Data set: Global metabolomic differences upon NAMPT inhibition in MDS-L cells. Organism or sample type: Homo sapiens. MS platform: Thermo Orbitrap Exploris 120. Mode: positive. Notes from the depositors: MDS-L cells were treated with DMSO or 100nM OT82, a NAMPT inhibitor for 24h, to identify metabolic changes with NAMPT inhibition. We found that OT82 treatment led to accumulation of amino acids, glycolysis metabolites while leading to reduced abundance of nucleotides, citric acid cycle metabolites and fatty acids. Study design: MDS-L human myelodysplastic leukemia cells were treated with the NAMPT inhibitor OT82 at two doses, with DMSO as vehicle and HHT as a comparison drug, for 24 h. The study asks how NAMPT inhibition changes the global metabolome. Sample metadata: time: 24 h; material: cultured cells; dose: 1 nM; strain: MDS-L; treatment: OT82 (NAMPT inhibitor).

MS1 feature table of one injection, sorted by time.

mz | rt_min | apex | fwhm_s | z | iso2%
167.129 | 3.70 | 6.3e4 | 1 | - | -
151.098 | 3.70 | 5.5e4 | 1 | - | -
686.439 | 3.70 | 1.1e5 | 7 | 1 | -
663.454 | 3.70 | 3.4e4 | 6 | - | -
708.512 | 3.71 | 3.8e5 | 6 | 1 | 12
110.522 | 3.71 | 3.7e4 | 3 | - | -
680.481 | 3.71 | 3.7e4 | 5 | - | -
103.956 | 3.72 | 9.9e4 | 11 | - | -
123.079 | 3.72 | 1.9e5 | 2 | - | -
98.071 | 3.72 | 6.9e4 | 4 | - | -
95.061 | 3.72 | 6.8e4 | 3 | - | -
125.107 | 3.72 | 4.2e4 | 4 | - | -
83.061 | 3.73 | 4.6e5 | 2 | 1 | -
685.436 | 3.73 | 2.0e5 | 8 | - | -
108.068 | 3.73 | 5.0e4 | 2 | - | -
82.053 | 3.73 | 3.8e4 | 2 | - | -
109.076 | 3.73 | 3.2e4 | 4 | - | -
80.037 | 3.73 | 2.1e5 | 6 | - | -
103.956 | 3.74 | 1.1e5 | 1 | - | -
97.076 | 3.74 | 1.1e5 | 3 | - | -
87.092 | 3.74 | 3.8e5 | 2 | - | -
128.118 | 3.74 | 3.5e5 | 4 | - | -
111.092 | 3.74 | 1.8e5 | 2 | - | -
126.103 | 3.74 | 1.7e5 | 4 | - | -
113.108 | 3.74 | 1.4e5 | 2 | - | -
112.087 | 3.74 | 1.3e5 | 4 | - | -
138.103 | 3.74 | 5.1e4 | 4 | - | -
481.254 | 3.74 | 3.9e4 | 3 | - | -
69.045 | 3.75 | 1.7e5 | 6 | - | -
436.342 | 3.75 | 1.7e5 | 3 | 1 | -
454.293 | 3.75 | 8.6e4 | 3 | 1 | -
803.544 | 3.76 | 2.4e5 | 2 | 1 | 20
158.096 | 3.76 | 1.1e5 | 85 | - | -
447.904 | 3.76 | 1.0e5 | 2 | - | -
379.917 | 3.76 | 8.8e4 | 2 | - | -
515.892 | 3.76 | 5.8e4 | 2 | - | -
111.020 | 3.76 | 2.8e5 | 2 | - | -
326.877 | 3.76 | 1.9e5 | 3 | 1 | -
162.907 | 3.76 | 1.8e5 | 2 | - | -
243.942 | 3.76 | 1.6e5 | 2 | - | -
217.105 | 3.76 | 1.6e5 | 6 | - | -
530.839 | 3.76 | 1.3e5 | 2 | - | -
462.852 | 3.76 | 1.3e5 | 2 | 1 | -
261.131 | 3.76 | 1.1e5 | 5 | - | -
311.929 | 3.76 | 6.8e4 | 2 | - | -
598.827 | 3.76 | 6.5e4 | 2 | - | -
107.967 | 3.76 | 6.3e4 | 2 | - | -
229.141 | 3.76 | 5.8e4 | 4 | - | -
666.814 | 3.76 | 5.7e4 | 2 | - | -
583.879 | 3.76 | 4.8e4 | 2 | - | -
175.954 | 3.76 | 3.6e4 | 2 | - | -
651.867 | 3.76 | 3.3e4 | 2 | - | -
230.894 | 3.76 | 3.0e4 | 2 | - | -
719.854 | 3.76 | 3.0e4 | 2 | - | -
252.876 | 3.77 | 2.1e5 | 2 | - | -
320.864 | 3.77 | 2.1e5 | 2 | - | -
388.851 | 3.77 | 1.9e5 | 2 | - | -
184.889 | 3.77 | 1.8e5 | 2 | - | -
456.839 | 3.77 | 1.7e5 | 2 | - | -
524.826 | 3.77 | 1.6e5 | 2 | - | -
592.814 | 3.77 | 9.7e4 | 2 | - | -
86.097 | 3.77 | 7.7e4 | 4 | - | -
660.801 | 3.77 | 7.6e4 | 2 | - | -
728.789 | 3.77 | 6.9e4 | 2 | - | -
298.882 | 3.77 | 6.2e4 | 1 | - | -
305.157 | 3.77 | 5.1e4 | 4 | - | -
802.790 | 3.77 | 3.4e4 | 1 | - | -
734.802 | 3.77 | 3.2e4 | 3 | - | -
253.877 | 3.77 | 3.0e4 | 1 | - | -
216.923 | 3.77 | 4.7e5 | 4 | - | -
472.902 | 3.77 | 4.4e5 | 2 | 1 | -
420.885 | 3.77 | 3.4e5 | 2 | - | -
448.291 | 3.77 | 3.3e5 | 7 | 1 | -
393.298 | 3.77 | 1.7e5 | 2 | 1 | -
558.857 | 3.77 | 8.3e4 | 1 | - | -
105.043 | 3.77 | 7.9e4 | 3 | - | -
365.194 | 3.77 | 7.3e4 | 2 | - | -
284.910 | 3.77 | 7.0e4 | 2 | - | -
961.814 | 3.77 | 6.4e4 | 1 | - | -
796.776 | 3.77 | 5.4e4 | 1 | - | -
127.087 | 3.77 | 4.6e4 | 4 | - | -
768.590 | 3.77 | 4.3e4 | 2 | - | -
918.542 | 3.77 | 4.3e4 | 1 | - | -
383.204 | 3.77 | 4.0e4 | 2 | - | -
250.178 | 3.77 | 3.8e4 | 8 | - | -
185.115 | 3.77 | 3.4e4 | 2 | - | -
349.183 | 3.77 | 3.1e4 | 3 | - | -
598.848 | 3.77 | 3.0e4 | 2 | - | -
99.056 | 3.78 | 4.6e5 | 1 | - | -
101.071 | 3.78 | 3.1e5 | 2 | - | -
488.873 | 3.78 | 2.8e5 | 2 | - | -
352.898 | 3.78 | 2.3e5 | 3 | - | -
556.860 | 3.78 | 2.3e5 | 2 | - | -
872.832 | 3.78 | 2.2e5 | 1 | - | -
744.852 | 3.78 | 2.1e5 | 2 | - | -
974.814 | 3.78 | 2.0e5 | 1 | - | -
624.848 | 3.78 | 1.9e5 | 2 | - | -
804.845 | 3.78 | 1.8e5 | 1 | - | -
692.835 | 3.78 | 1.7e5 | 1 | - | -
218.920 | 3.78 | 1.4e5 | 4 | - | -
